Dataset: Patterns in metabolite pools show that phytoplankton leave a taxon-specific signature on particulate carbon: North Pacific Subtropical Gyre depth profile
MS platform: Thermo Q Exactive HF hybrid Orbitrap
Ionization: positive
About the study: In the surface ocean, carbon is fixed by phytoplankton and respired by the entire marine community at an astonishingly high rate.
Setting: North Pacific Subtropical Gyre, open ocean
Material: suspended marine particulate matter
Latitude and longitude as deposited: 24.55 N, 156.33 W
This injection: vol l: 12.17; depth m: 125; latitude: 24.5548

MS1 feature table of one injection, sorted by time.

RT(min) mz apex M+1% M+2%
4.92 265.055 9.6e4 - -
4.92 317.075 7.8e4 - -
4.92 301.102 7.7e4 - -
4.92 306.081 6.3e4 - -
4.92 318.182 4.8e4 - -
4.92 160.060 4.0e4 - -
4.92 166.080 3.8e4 - -
4.92 277.056 3.5e4 - -
4.92 197.097 3.4e4 - -
4.92 213.092 2.9e4 - -
4.93 133.084 4.4e5 - -
4.93 180.095 2.8e5 - -
4.93 151.055 2.5e5 12 -
4.93 215.063 4.4e4 - -
4.94 151.092 2.2e5 14 -
4.94 132.078 3.6e4 - -
4.94 824.378 5.1e4 88 -
4.96 417.176 3.9e4 - -
4.97 415.158 3.6e4 - -
4.98 150.085 1.0e5 - -
4.98 195.123 9.8e4 - -
4.98 123.097 7.6e4 - -
4.98 197.154 6.9e4 - -
4.98 113.024 6.7e4 - -
4.98 152.095 3.4e4 - -
4.98 489.755 4.8e4 55 -
4.98 428.147 2.9e4 - -
4.99 313.155 7.7e4 19 -
4.99 177.055 4.2e4 - -
4.99 424.255 3.6e4 - -
5.00 446.749 1.1e5 41 -
5.00 401.179 9.5e4 20 -
5.00 396.223 5.9e4 - -
5.00 361.186 5.1e4 - -
5.00 416.251 1.9e5 39 -
5.00 298.615 5.9e4 - -
5.00 324.202 3.8e4 - -
5.00 260.165 3.8e4 - -
5.01 537.253 2.6e5 24 -
5.01 515.271 1.5e5 26 -
5.01 560.329 9.9e4 28 -
5.01 368.161 3.7e4 - -
5.01 362.689 3.2e4 46 -
5.01 187.133 3.1e4 - -
5.03 708.837 7.4e4 69 -
5.03 396.706 6.3e4 49 -
5.03 428.250 3.1e4 - -
5.05 223.138 3.7e4 - -
5.06 316.692 5.4e4 36 -
5.06 268.086 3.6e4 - -
5.06 382.208 3.0e4 - -
5.06 494.261 2.9e4 - -
5.06 574.276 3.1e4 - -
5.07 155.060 3.3e4 - -
5.08 376.197 5.2e4 - -
5.08 309.228 3.2e4 - -
5.09 438.751 2.7e5 41 -
5.09 443.192 6.9e4 24 -
5.09 461.202 3.6e4 - -
5.09 385.150 3.5e4 - -
5.10 734.401 8.1e4 71 -
5.10 506.261 5.9e4 59 -
5.11 478.229 3.5e4 - -
5.11 245.139 6.7e4 - -
5.11 227.128 3.7e4 - -
5.12 195.082 9.9e4 11 -
5.12 428.732 3.8e4 49 -
5.13 332.171 7.5e4 16 -
5.13 425.891 5.3e4 64 -
5.13 425.235 3.3e4 55 -
5.14 527.812 4.3e4 54 -
5.14 559.784 3.9e4 60 -
5.15 678.832 3.1e4 57 -
5.16 596.624 8.6e4 82 -
5.16 480.601 3.9e4 74 -
5.16 440.574 3.2e4 64 -
5.17 371.132 1.1e5 18 -
5.17 505.226 8.3e4 17 -
5.17 195.123 6.5e4 - -
5.17 366.176 5.8e4 - -
5.17 318.182 5.2e4 - -
5.17 500.271 3.8e4 - -
5.17 394.208 3.8e4 - -
5.17 485.291 3.4e4 48 -
5.17 255.157 3.1e4 - -
5.20 393.266 2.0e5 30 -
5.21 585.331 2.0e5 50 -
5.21 532.635 4.2e4 - -
5.21 214.115 3.1e4 - -
5.22 164.136 3.0e4 - -
5.23 111.021 1.9e5 - -
5.23 216.096 7.2e4 - -
5.23 399.728 3.4e4 - -
5.23 274.090 3.2e4 - -
5.23 505.226 7.8e4 - -
5.24 578.833 3.2e4 66 -
5.25 448.717 1.3e5 49 -
5.25 598.308 5.6e4 - -
5.25 417.176 3.5e4 - -
5.27 718.840 5.6e4 68 -
5.28 575.276 8.1e4 60 -
5.28 365.134 4.5e4 32 -
5.29 195.123 8.9e4 - -
5.29 572.336 4.0e4 60 -
5.29 262.050 2.8e5 - -
5.29 192.062 1.8e5 - -
5.29 182.033 1.6e5 - -
5.29 218.975 1.5e5 - -
5.29 260.002 1.5e5 - -
5.29 95.044 1.1e5 - -
5.29 181.072 1.1e5 - -
5.29 128.020 1.0e5 - -
5.29 94.546 7.4e4 - -
5.29 184.030 5.9e4 - -
5.29 184.133 3.9e4 - -
5.30 462.571 7.2e4 82 -
5.30 433.249 5.3e4 - -
5.30 287.233 3.0e4 - -
5.30 401.181 1.6e5 21 -
5.30 464.250 1.4e5 27 -
5.30 436.218 5.7e4 - -
5.30 570.277 3.4e4 - -
5.31 656.350 2.3e5 62 -
5.31 111.021 2.0e5 - -
5.31 441.174 4.4e4 - -
5.31 494.260 4.4e4 34 -
5.31 286.202 3.0e4 - -
5.32 480.281 8.5e4 23 -
5.32 417.212 3.8e4 41 -
5.32 472.276 3.5e4 - -
5.32 150.085 1.7e5 - -
5.32 431.192 3.7e4 - -
5.33 383.220 7.1e4 46 -
5.33 553.250 3.3e4 - -
5.33 575.232 3.0e4 - -
5.34 233.079 1.5e5 13 -
5.34 535.239 1.0e5 29 -
5.34 217.105 6.6e4 - -
5.34 478.266 2.9e4 - -
5.34 149.060 1.6e5 9 -
5.34 211.097 3.6e4 - -
5.36 127.050 6.4e4 - -
5.36 99.532 5.2e4 - -
5.37 404.228 4.3e4 - -
5.37 341.160 3.4e4 - -
5.37 214.064 3.1e4 - -
5.39 172.170 1.2e5 11 -
5.39 401.756 5.7e4 58 -
5.39 215.175 3.2e4 - -
5.39 501.195 4.0e4 - -
5.39 463.230 3.6e4 43 -
5.40 111.021 1.9e5 - -
5.41 630.969 4.3e4 92 -
5.41 554.249 3.2e4 - -
5.41 318.182 4.7e4 - -
5.42 151.092 2.3e5 - -
5.42 157.123 3.2e4 - -
5.43 111.044 2.3e5 - -
5.43 141.047 1.6e5 - -
5.43 195.123 1.4e5 - -
5.43 113.060 9.5e4 - -
5.43 113.024 9.4e4 - -
5.43 110.061 9.1e4 - -
5.43 96.045 7.9e4 - -
5.43 124.040 6.7e4 - -
5.43 112.076 5.0e4 - -
5.43 99.045 4.9e4 - -
5.43 98.061 4.7e4 - -
5.43 163.112 4.7e4 - -
5.43 126.055 4.6e4 - -
5.43 390.905 3.3e4 72 -
5.43 356.546 3.1e4 61 -
5.43 109.029 3.1e4 - -
5.43 281.175 7.3e4 - -
5.43 274.202 4.2e4 - -
5.43 305.622 2.9e4 - -
5.44 816.381 2.0e5 74 -
5.44 851.935 3.1e4 85 -
5.45 486.890 7.0e4 80 -
5.45 824.378 3.5e4 79 -
5.45 502.279 3.5e4 - -
5.46 146.060 3.5e4 - -
5.47 213.146 5.1e4 - -
5.47 473.200 4.9e4 23 -
5.48 599.838 4.6e4 73 -
5.48 468.245 3.4e4 - -
5.50 641.297 3.8e4 - -
5.51 663.868 1.1e5 75 -
5.51 406.244 7.5e4 22 -
5.51 343.176 4.1e4 - -
5.51 253.203 3.3e4 - -
5.52 552.303 1.4e5 25 -
5.52 489.234 1.3e5 23 -
5.52 524.271 6.1e4 28 -
5.53 529.227 4.2e4 32 -
5.54 400.241 4.5e5 56 -
5.54 507.245 4.3e4 25 -
5.54 599.858 3.5e4 55 -
5.54 413.181 3.2e4 - -
5.55 430.754 5.1e4 45 -
